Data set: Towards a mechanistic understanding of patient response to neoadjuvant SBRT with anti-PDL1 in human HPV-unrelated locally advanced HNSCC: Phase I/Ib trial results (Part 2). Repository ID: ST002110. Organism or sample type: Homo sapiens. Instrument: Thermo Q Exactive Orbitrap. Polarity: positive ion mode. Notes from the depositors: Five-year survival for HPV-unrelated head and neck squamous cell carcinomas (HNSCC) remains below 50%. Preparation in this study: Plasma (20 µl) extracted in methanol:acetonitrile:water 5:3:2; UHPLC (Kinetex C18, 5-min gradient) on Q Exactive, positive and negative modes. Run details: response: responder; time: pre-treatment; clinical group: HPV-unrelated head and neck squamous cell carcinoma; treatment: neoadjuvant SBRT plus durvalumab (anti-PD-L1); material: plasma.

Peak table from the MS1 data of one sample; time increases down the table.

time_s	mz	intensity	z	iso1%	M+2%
2	133.530	4.8e4	-	-	-
2	306.916	2.9e4	-	-	-
2	293.910	2.8e4	-	-	-
2	88.023	2.5e4	-	-	-
3	213.185	2.4e4	-	-	-
3	243.070	2.0e4	-	-	-
3	348.014	2.2e4	-	-	-
3	252.943	2.1e4	-	-	-
3	207.985	2.4e4	-	-	-
4	69.994	2.8e4	-	-	-
4	161.128	2.3e4	-	-	-
4	113.107	2.1e4	-	-	-
5	79.997	2.6e4	-	-	-
5	124.039	2.5e4	-	-	-
5	134.081	2.1e4	-	-	-
5	87.080	2.6e4	-	-	-
5	137.096	2.1e4	-	-	-
6	182.947	2.1e4	-	-	-
7	195.138	2.5e4	-	-	-
7	157.097	3.1e4	-	-	-
7	153.948	2.9e4	-	-	-
7	192.967	2.6e4	-	-	-
7	241.216	2.4e4	-	-	-
7	166.004	2.3e4	-	-	-
8	325.220	3.0e4	-	-	-
8	155.070	3.0e4	-	-	-
8	167.963	2.7e4	-	-	-
8	173.984	2.6e4	-	-	-
8	174.112	2.5e4	-	-	-
8	187.981	2.5e4	-	-	-
8	146.961	2.3e4	-	-	-
8	230.982	3.0e4	-	-	-
8	121.966	2.3e4	-	-	-
8	142.962	2.2e4	-	-	-
8	137.079	2.1e4	-	-	-
8	101.011	5.3e4	-	-	-
8	136.062	3.3e4	-	-	-
8	160.986	3.3e4	-	-	-
8	198.978	3.1e4	-	-	-
8	182.948	3.0e4	-	-	-
8	180.950	2.9e4	-	-	-
8	296.863	2.8e4	-	-	-
8	157.122	2.4e4	-	-	-
9	85.028	2.8e4	-	-	-
10	113.107	2.2e4	-	-	-
10	102.066	3.4e4	-	-	-
10	126.055	2.2e4	-	-	-
11	123.117	2.5e4	-	-	-
11	161.003	2.4e4	-	-	-
11	252.943	2.4e4	-	-	-
11	86.084	2.2e4	-	-	-
11	152.036	2.8e4	-	-	-
11	172.985	2.3e4	-	-	-
11	144.989	2.1e4	-	-	-
11	133.097	3.1e4	-	-	-
11	173.984	2.9e4	-	-	-
11	170.949	2.8e4	-	-	-
11	294.883	2.8e4	-	-	-
11	223.096	2.7e4	-	-	-
11	102.536	2.7e4	-	-	-
11	292.913	2.6e4	-	-	-
11	335.909	2.5e4	-	-	-
11	163.970	2.4e4	-	-	-
11	69.994	2.4e4	-	-	-
11	166.999	2.4e4	-	-	-
12	291.951	2.9e4	-	-	-
12	95.044	2.7e4	-	-	-
12	310.897	2.5e4	-	-	-
12	181.122	2.4e4	-	-	-
12	99.014	6.9e4	-	-	-
12	179.093	3.9e4	-	-	-
12	120.965	2.3e4	-	-	-
12	99.092	2.3e4	-	-	-
12	197.153	2.0e4	-	-	-
13	181.993	2.8e4	-	-	-
13	126.091	2.3e4	-	-	-
13	151.937	2.4e4	-	-	-
14	101.011	5.0e4	-	-	-
14	311.895	3.0e4	-	-	-
14	166.943	2.9e4	-	-	-
14	306.916	2.8e4	-	-	-
14	146.961	2.7e4	-	-	-
14	114.066	2.1e4	-	-	-
14	293.910	2.9e4	-	-	-
14	159.006	2.8e4	-	-	-
14	221.994	2.5e4	-	-	-
14	119.014	2.3e4	-	-	-
14	87.080	2.3e4	-	-	-
14	173.030	2.2e4	-	-	-
15	307.083	2.4e4	-	-	-
15	138.055	2.5e4	-	-	-
15	109.022	7.9e4	-	-	-
15	85.028	2.6e4	-	-	-
16	91.050	2.0e4	-	-	-
16	195.138	3.1e4	-	-	-
16	117.965	2.6e4	-	-	-
16	115.039	2.5e4	-	-	-
17	321.884	2.9e4	-	-	-
17	122.096	2.7e4	-	-	-
17	72.937	3.0e4	-	-	-
17	127.087	2.8e4	-	-	-
17	195.962	2.8e4	-	-	-
17	170.949	2.7e4	-	-	-
17	171.138	2.6e4	-	-	-
17	110.060	2.2e4	-	-	-
17	305.919	3.2e4	-	-	-
17	166.004	2.9e4	-	-	-
17	125.060	2.6e4	-	-	-
17	223.096	2.3e4	-	-	-
17	289.889	2.3e4	-	-	-
18	208.191	3.2e4	-	-	-
18	133.927	2.2e4	-	-	-
18	107.019	2.3e4	-	-	-
18	112.520	1.2e5	-	-	-
18	325.881	3.3e4	-	-	-
18	173.983	2.2e4	-	-	-
19	124.097	2.8e4	-	-	-
19	94.065	2.5e4	-	-	-
19	296.863	2.4e4	-	-	-
19	230.982	2.7e4	-	-	-
20	123.080	2.9e4	-	-	-
20	87.080	2.4e4	-	-	-
20	137.096	2.2e4	-	-	-
20	99.014	7.3e4	-	-	-
20	237.020	3.7e4	-	-	-
20	143.107	3.2e4	-	-	-
20	179.093	3.1e4	-	-	-
20	342.015	2.9e4	-	-	-
20	225.075	2.8e4	-	-	-
20	157.097	2.7e4	-	-	-
20	96.961	2.7e4	-	-	-
20	174.112	2.6e4	-	-	-
20	193.999	2.6e4	-	-	-
20	209.153	2.4e4	-	-	-
20	208.028	2.0e4	-	-	-
21	98.955	3.0e4	-	-	-
21	142.961	1.9e4	-	-	-
21	129.052	4.1e4	-	-	-
21	212.944	3.7e4	-	-	-
21	160.097	3.2e4	-	-	-
21	97.969	2.8e4	-	-	-
21	167.963	2.3e4	-	-	-
21	173.030	2.2e4	-	-	-
21	181.993	2.1e4	-	-	-
21	140.082	3.1e4	-	-	-
22	166.943	3.1e4	-	-	-
22	85.078	2.9e4	-	-	-
22	269.902	2.9e4	-	-	-
22	97.065	2.6e4	-	-	-
22	213.185	2.6e4	-	-	-
22	151.937	2.4e4	-	-	-
22	135.117	1.9e4	-	-	-
23	112.076	2.7e4	-	-	-
23	119.014	2.4e4	-	-	-
23	153.938	3.5e4	-	-	-
23	102.508	3.2e4	-	-	-
23	129.066	3.0e4	-	-	-
23	325.220	2.7e4	-	-	-
23	209.153	2.4e4	-	-	-
23	235.169	2.7e4	-	-	-
23	293.910	2.5e4	-	-	-
23	159.006	2.1e4	-	-	-
24	173.983	2.9e4	-	-	-
25	168.123	2.6e4	-	-	-
25	173.117	2.5e4	-	-	-
25	123.117	2.4e4	-	-	-
25	156.102	2.1e4	-	-	-
25	289.889	2.0e4	-	-	-
25	112.520	1.1e5	-	-	-
25	140.983	6.0e4	-	-	-
26	101.012	5.1e4	-	-	-
26	116.524	3.8e4	-	-	-
26	160.986	3.8e4	-	-	-
26	69.994	2.7e4	-	-	-
27	189.928	1.9e4	-	-	-
27	153.127	3.7e4	-	-	-
27	88.023	2.8e4	-	-	-
27	193.989	2.8e4	-	-	-
27	137.096	2.3e4	-	-	-
27	161.003	2.1e4	-	-	-
27	110.009	1.9e4	-	-	-
27	107.019	2.2e4	-	-	-
28	126.091	2.4e4	-	-	-
28	87.004	2.0e4	-	-	-
28	181.122	2.6e4	-	-	-
28	213.185	2.5e4	-	-	-
28	137.079	2.4e4	-	-	-
28	152.071	2.2e4	-	-	-
29	99.014	4.8e4	-	-	-
29	235.169	2.4e4	-	-	-
29	167.963	2.2e4	-	-	-
29	321.885	2.8e4	-	-	-
29	118.527	2.6e4	-	-	-
29	157.122	2.4e4	-	-	-
29	153.938	2.3e4	-	-	-
29	86.084	3.1e4	-	-	-
29	215.016	2.9e4	-	-	-
29	296.863	2.7e4	-	-	-
29	171.138	2.5e4	-	-	-
29	134.081	2.2e4	-	-	-
29	289.889	2.0e4	-	-	-
29	152.036	2.0e4	-	-	-
30	223.096	2.7e4	-	-	-
30	163.970	2.5e4	-	-	-
30	249.943	2.9e4	-	-	-
30	117.965	2.7e4	-	-	-
30	121.966	2.6e4	-	-	-
30	225.075	2.6e4	-	-	-
30	168.123	2.5e4	-	-	-
31	99.013	5.0e4	-	-	-
31	123.117	2.6e4	-	-	-
32	97.040	3.3e4	-	-	-
32	325.881	3.3e4	-	-	-
32	170.949	3.0e4	-	-	-
32	126.955	2.7e4	-	-	-
32	181.993	2.4e4	-	-	-
32	369.351	2.2e4	-	-	-
32	156.997	2.1e4	-	-	-
32	112.519	1.1e5	-	-	-
32	204.967	3.2e4	-	-	-
32	73.065	3.1e4	-	-	-
32	94.065	2.9e4	-	-	-
32	198.978	2.7e4	-	-	-
32	330.915	2.7e4	-	-	-
32	120.965	2.6e4	-	-	-
32	179.092	2.5e4	-	-	-
33	342.015	2.7e4	-	-	-
33	87.080	2.4e4	-	-	-
33	96.961	2.4e4	-	-	-
33	138.055	2.9e4	-	-	-
33	225.079	2.8e4	-	-	-
33	180.950	2.5e5	-	-	-
33	182.947	1.9e5	-	-	-
33	99.014	7.2e4	-	-	-
34	167.963	3.2e5	-	-	-
34	171.959	1.7e5	-	-	-
34	271.916	3.0e5	-	-	-
34	89.507	2.9e5	-	-	-
34	312.942	1.4e5	-	-	-
34	174.991	1.2e5	-	-	-
34	299.971	3.2e5	-	-	-
34	279.924	2.7e5	-	-	-
34	158.981	2.2e5	-	-	-
34	288.938	2.1e5	-	-	-
34	198.010	2.1e5	-	-	-
34	115.957	1.9e5	-	-	-
34	372.924	1.7e5	-	-	-
34	133.968	1.5e5	-	-	-
34	222.899	1.3e5	-	-	-
34	265.922	1.3e5	-	-	-
34	297.955	1.3e5	-	-	-
34	325.019	1.2e5	-	-	-
35	362.886	3.4e5	-	-	-
35	209.042	3.2e5	-	-	-
35	159.024	2.8e5	-	-	-
35	272.961	2.7e5	-	-	-
35	229.937	2.6e5	-	-	-
35	263.925	2.6e5	-	-	-
35	300.963	2.5e5	-	-	-
35	325.951	2.5e5	-	-	-
35	283.993	2.3e5	-	-	-
35	515.860	2.3e5	-	-	-
35	171.043	2.0e5	-	-	-
35	260.924	1.9e5	-	-	-
35	136.062	1.9e5	-	-	-
35	247.912	1.8e5	-	-	-
35	251.929	1.6e5	-	-	-
35	231.970	1.5e5	-	-	-
35	455.909	1.5e5	-	-	-
35	389.894	1.5e5	-	-	-
35	155.013	1.4e5	-	-	-
35	305.912	1.2e5	-	-	-
35	253.982	1.2e5	-	-	-
35	340.997	1.2e5	-	-	-
35	145.017	1.2e5	-	-	-
35	489.853	1.2e5	-	-	-
35	161.014	1.2e5	-	-	-
35	413.950	1.2e5	-	-	-
35	500.882	1.1e5	-	-	-
35	274.949	9.8e4	-	-	-
35	416.899	9.6e4	-	-	-
35	256.929	7.5e4	-	-	-
35	105.003	2.9e5	-	-	-
35	273.916	2.7e5	-	-	-
35	142.035	1.9e5	-	-	-
35	197.041	1.8e5	-	-	-
35	263.946	1.7e5	-	-	-
35	216.018	1.7e5	-	-	-
35	439.932	1.6e5	-	-	-
35	414.882	1.6e5	-	-	-
35	68.982	1.5e5	-	-	-
35	284.986	1.4e5	-	-	-
35	244.946	1.4e5	-	-	-
35	144.992	1.4e5	-	-	-
35	249.945	1.3e5	-	-	-
35	170.041	1.3e5	-	-	-
35	233.931	1.3e5	-	-	-
35	203.059	1.1e5	-	-	-
35	473.876	1.1e5	-	-	-
35	156.014	2.6e5	-	-	-
35	394.973	1.8e5	-	-	-
35	292.925	1.8e5	-	-	-
35	302.003	1.6e5	-	-	-
35	309.974	1.5e5	-	-	-
35	235.952	1.5e5	-	-	-
35	387.935	1.2e5	-	-	-
35	92.541	1.2e5	-	-	-
36	346.908	3.9e5	-	-	-
36	499.882	3.8e5	-	-	-
36	299.962	3.2e5	-	-	-
36	184.003	2.9e5	-	-	-
36	354.947	2.9e5	-	-	-
36	184.030	2.8e5	-	-	-
36	359.895	2.7e5	-	-	-
36	254.986	2.7e5	-	-	-
36	355.944	2.2e5	-	-	-
36	572.835	2.1e5	-	-	-
36	298.966	2.0e5	-	-	-
36	371.957	1.8e5	-	-	-
36	115.028	1.8e5	-	-	-
36	117.990	1.6e5	-	-	-
36	231.935	1.6e5	-	-	-
36	92.024	1.6e5	-	-	-
36	330.930	1.5e5	-	-	-
36	404.872	1.4e5	-	-	-
36	258.937	1.3e5	-	-	-
36	387.897	9.7e4	-	-	-
36	97.032	8.1e4	-	-	-
36	170.066	3.8e5	-	-	-
36	84.038	3.6e5	-	-	-
36	142.052	3.5e5	-	-	-
36	225.986	3.4e5	-	-	-
36	138.511	2.8e5	-	-	-
36	375.873	2.6e5	-	-	-
36	483.904	2.5e5	-	-	-
36	146.499	2.4e5	-	-	-
36	126.983	2.4e5	-	-	-
36	186.019	2.3e5	-	-	-
36	127.003	2.2e5	-	-	-
36	243.959	2.1e5	-	-	-
36	139.527	1.9e5	-	-	-
36	71.530	1.8e5	-	-	-
36	588.813	1.8e5	-	-	-
36	120.032	1.8e5	-	-	-
36	95.542	1.7e5	-	-	-
36	200.937	1.4e5	-	-	-
36	106.963	1.4e5	-	-	-
36	106.037	1.1e5	-	-	-
36	236.958	1.1e5	-	-	-
36	302.935	1.0e5	-	-	-
36	284.925	1.0e5	-	-	-
36	286.025	9.4e4	-	-	-
36	170.009	8.6e4	-	-	-
36	231.065	3.3e5	-	-	-
36	437.911	3.2e5	-	-	-
36	101.053	2.9e5	-	-	-
36	426.928	2.6e5	-	-	-
36	89.545	2.5e5	-	-	-
36	136.008	2.4e5	-	-	-
36	211.478	2.2e5	-	-	-
36	158.012	2.1e5	-	-	-
36	72.028	2.0e5	-	-	-
36	155.505	2.0e5	-	-	-
36	158.049	1.9e5	-	-	-
36	80.988	1.8e5	-	-	-
36	175.003	1.7e5	-	-	-
36	115.087	1.7e5	-	-	-
36	119.036	1.6e5	-	-	-
36	211.039	1.4e5	-	-	-
36	321.939	1.2e5	-	-	-
36	212.032	1.2e5	-	-	-
36	269.959	1.1e5	-	-	-
37	93.015	3.8e5	-	-	-
37	474.832	3.6e5	-	-	-
37	103.532	3.5e5	-	-	-
37	111.549	3.4e5	-	-	-
37	111.537	3.4e5	-	-	-
37	143.011	3.2e5	-	-	-
37	333.447	3.1e5	-	-	-
37	106.029	3.0e5	-	-	-
37	104.532	2.8e5	-	-	-
37	173.078	2.5e5	-	-	-
37	93.024	2.5e5	-	-	-
37	278.893	2.1e5	-	-	-
37	115.059	1.7e5	-	-	-
37	190.965	1.6e5	-	-	-
37	88.528	1.4e5	-	-	-
37	88.525	1.3e5	-	-	-
37	81.014	3.7e5	-	-	-
37	284.937	2.9e5	-	-	-
37	453.889	2.6e5	-	-	-
37	101.528	2.2e5	-	-	-
37	253.047	2.1e5	-	-	-
37	74.975	1.9e5	-	-	-
37	70.511	1.5e5	-	-	-
37	239.089	1.0e5	-	-	-
37	706.802	3.8e5	-	-	-
37	606.864	2.7e5	-	-	-
37	674.851	2.7e5	-	-	-
37	300.915	2.7e5	-	-	-
